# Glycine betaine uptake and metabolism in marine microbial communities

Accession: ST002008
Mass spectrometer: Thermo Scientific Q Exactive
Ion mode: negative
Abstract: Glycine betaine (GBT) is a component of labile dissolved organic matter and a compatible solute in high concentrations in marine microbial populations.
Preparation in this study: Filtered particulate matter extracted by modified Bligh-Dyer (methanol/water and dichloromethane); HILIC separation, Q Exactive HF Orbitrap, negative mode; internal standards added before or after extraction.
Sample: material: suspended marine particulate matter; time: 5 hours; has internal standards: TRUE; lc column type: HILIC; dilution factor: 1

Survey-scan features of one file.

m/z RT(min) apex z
80.0104 16.47 1.9e5 -
134.0712 16.47 1.9e5 -
162.9591 16.47 1.3e5 -
222.9144 16.48 1.8e5 -
61.0173 16.50 6.7e5 -
101.0232 16.52 1.2e5 -
157.0114 16.52 1.1e5 -
136.0505 16.53 8.7e5 -
121.0507 16.53 6.7e5 -
146.0349 16.55 1.4e5 -
60.9788 16.56 2.1e5 -
112.9980 16.56 1.5e5 -
214.9332 16.56 9.7e4 -
227.7972 16.58 2.0e5 -
63.9994 16.61 1.8e5 -
101.0343 16.63 1.6e5 -
265.9101 16.64 1.7e5 -
286.8882 16.64 9.8e4 -
110.0429 16.64 9.1e4 -
121.0283 16.66 3.3e5 -
89.0231 16.66 1.0e5 -
136.0505 16.67 9.8e5 -
157.0510 16.67 8.3e5 -
130.0399 16.67 8.1e5 -
133.0508 16.67 7.6e5 -
166.0613 16.67 2.1e5 -
61.0165 16.69 1.1e6 -
60.9828 16.70 1.0e6 -
256.9109 16.70 2.1e5 -
206.9519 16.70 1.4e5 -
60.9571 16.72 2.6e5 -
61.0367 16.72 1.8e5 -
150.0663 16.77 5.4e5 -
60.8693 16.77 5.3e5 -
201.0775 16.77 2.9e5 -
158.0461 16.77 1.7e5 -
213.0888 16.77 1.7e5 -
135.0301 16.77 1.7e5 -
115.0289 16.77 1.3e5 -
135.0665 16.77 1.2e5 -
131.0352 16.78 9.0e5 -
121.0507 16.78 7.8e5 -
130.0399 16.78 7.7e5 -
105.0446 16.78 7.7e5 -
157.0510 16.78 7.6e5 -
118.0399 16.78 7.5e5 -
134.0349 16.78 7.0e5 -
90.0085 16.78 6.7e5 -
122.0347 16.78 6.5e5 -
159.0667 16.78 5.7e5 -
175.0617 16.78 5.4e5 -
133.0508 16.78 5.0e5 -
162.0664 16.78 4.6e5 -
144.0556 16.78 3.4e5 -
189.0774 16.78 3.4e5 -
116.0242 16.78 3.2e5 -
173.0460 16.78 2.9e5 -
119.0239 16.78 2.6e5 -
184.0620 16.78 2.5e5 -
200.0936 16.78 2.2e5 -
188.0570 16.78 2.0e5 -
185.0824 16.78 2.0e5 -
183.0668 16.78 2.0e5 -
228.0888 16.78 2.0e5 -
120.0191 16.78 2.0e5 -
174.0664 16.78 1.9e5 -
96.0079 16.78 1.9e5 -
156.0557 16.78 1.7e5 -
133.0589 16.78 1.6e5 -
119.0603 16.78 1.5e5 -
108.0554 16.78 1.2e5 -
200.0569 16.78 1.1e5 -
134.9808 16.78 1.0e5 -
133.0396 16.80 3.5e5 -
135.0553 16.80 2.8e5 -
89.0132 16.80 2.3e5 -
123.0187 16.80 1.5e5 -
147.0302 16.80 1.5e5 -
164.0821 16.80 9.4e4 -
67.0289 16.83 1.9e5 -
117.0187 16.83 1.4e5 -
204.0885 16.83 1.4e5 -
244.9032 16.83 1.2e5 -
101.0232 16.85 1.3e5 -
61.0172 16.86 6.7e5 -
123.9009 16.86 1.3e5 -
214.9333 16.86 1.2e5 -
171.1382 16.86 1.2e5 -
61.0166 16.88 8.3e5 -
114.9350 16.88 1.9e5 -
94.9918 16.88 1.4e5 -
304.9204 16.89 1.1e5 -
60.8694 16.91 6.0e5 -
227.7963 16.91 2.1e5 -
166.0532 16.91 1.4e5 -
100.0028 16.92 1.6e5 -
265.9100 16.92 1.6e5 -
61.0018 16.96 4.3e5 -
130.0399 16.99 8.6e5 -
171.0667 16.99 7.7e5 -
89.0133 16.99 3.0e5 -
196.0622 16.99 2.5e5 -
200.0935 16.99 1.5e5 -
121.0508 17.00 1.0e6 -
120.0555 17.00 9.9e5 -
134.0349 17.00 9.5e5 -
131.0352 17.00 9.2e5 -
150.0662 17.00 8.2e5 -
118.0399 17.00 8.2e5 -
95.0238 17.00 7.9e5 -
108.0191 17.00 7.6e5 -
107.0239 17.00 7.5e5 -
110.0347 17.00 7.4e5 -
175.0617 17.00 7.0e5 -
133.0508 17.00 6.6e5 -
65.9972 17.00 6.3e5 -
157.0510 17.00 6.1e5 -
162.0663 17.00 6.1e5 -
159.0667 17.00 6.0e5 -
186.0778 17.00 6.0e5 -
147.0665 17.00 5.7e5 -
138.0661 17.00 5.3e5 -
121.0396 17.00 5.2e5 -
160.0507 17.00 4.8e5 -
149.0458 17.00 4.8e5 -
177.0774 17.00 4.7e5 -
189.0775 17.00 4.4e5 -
93.0081 17.00 4.4e5 -
216.0886 17.00 3.9e5 -
187.0617 17.00 3.9e5 -
146.0348 17.00 3.8e5 -
164.0456 17.00 3.7e5 -
69.0081 17.00 3.7e5 -
139.0502 17.00 3.2e5 -
67.0289 17.00 3.2e5 -
72.0078 17.00 3.1e5 -
140.0454 17.00 3.1e5 -
76.0027 17.00 2.9e5 -
198.0779 17.00 2.8e5 -
113.0344 17.00 2.7e5 -
166.0613 17.00 2.6e5 -
138.0298 17.00 2.6e5 -
133.0396 17.00 2.6e5 -
94.0286 17.00 2.4e5 -
108.0555 17.00 2.4e5 -
76.9867 17.00 2.4e5 -
190.0727 17.00 2.3e5 -
134.0713 17.00 2.2e5 -
191.0932 17.00 2.1e5 -
178.0614 17.00 2.1e5 -
225.0890 17.00 1.9e5 -
135.0666 17.00 1.8e5 -
84.0190 17.00 1.8e5 -
150.0299 17.00 1.8e5 -
205.0726 17.00 1.6e5 -
183.0667 17.00 1.6e5 -
179.0566 17.00 1.4e5 -
228.0887 17.00 1.3e5 -
239.1050 17.00 1.2e5 -
60.8694 17.02 7.0e5 -
200.0571 17.02 1.5e5 -
166.0533 17.05 1.0e5 -
227.7994 17.07 2.3e5 -
205.1592 17.07 1.5e5 -
61.0367 17.08 1.6e5 -
138.0185 17.08 1.2e5 -
129.0910 17.08 1.0e5 -
88.0029 17.10 2.2e5 -
63.9994 17.10 1.6e5 -
61.0266 17.11 2.7e5 -
156.0558 17.11 1.5e5 -
206.9518 17.11 1.4e5 -
253.9026 17.11 1.1e5 -
214.9331 17.13 1.1e5 -
105.9347 17.14 1.1e5 -
60.8695 17.16 6.5e5 -
338.8960 17.18 1.2e5 -
82.0285 17.19 9.8e5 -
66.0085 17.19 9.0e5 -
124.0505 17.19 7.7e5 -
121.0396 17.19 6.3e5 -
125.0344 17.19 5.8e5 -
108.0191 17.19 5.7e5 -
111.0552 17.19 5.6e5 -
152.0455 17.19 3.7e5 -
190.0727 17.19 3.5e5 -
191.0568 17.19 2.6e5 -
188.0571 17.19 2.5e5 -
161.0823 17.19 2.2e5 -
96.0079 17.19 2.1e5 -
210.0780 17.19 2.0e5 -
184.0621 17.19 1.9e5 -
160.0620 17.19 1.8e5 -
117.0185 17.19 1.8e5 -
147.0302 17.19 1.7e5 -
162.0776 17.19 1.6e5 -
98.0347 17.19 1.4e5 -
141.0657 17.19 1.4e5 -
100.0028 17.19 1.2e5 -
122.9664 17.19 1.0e5 -
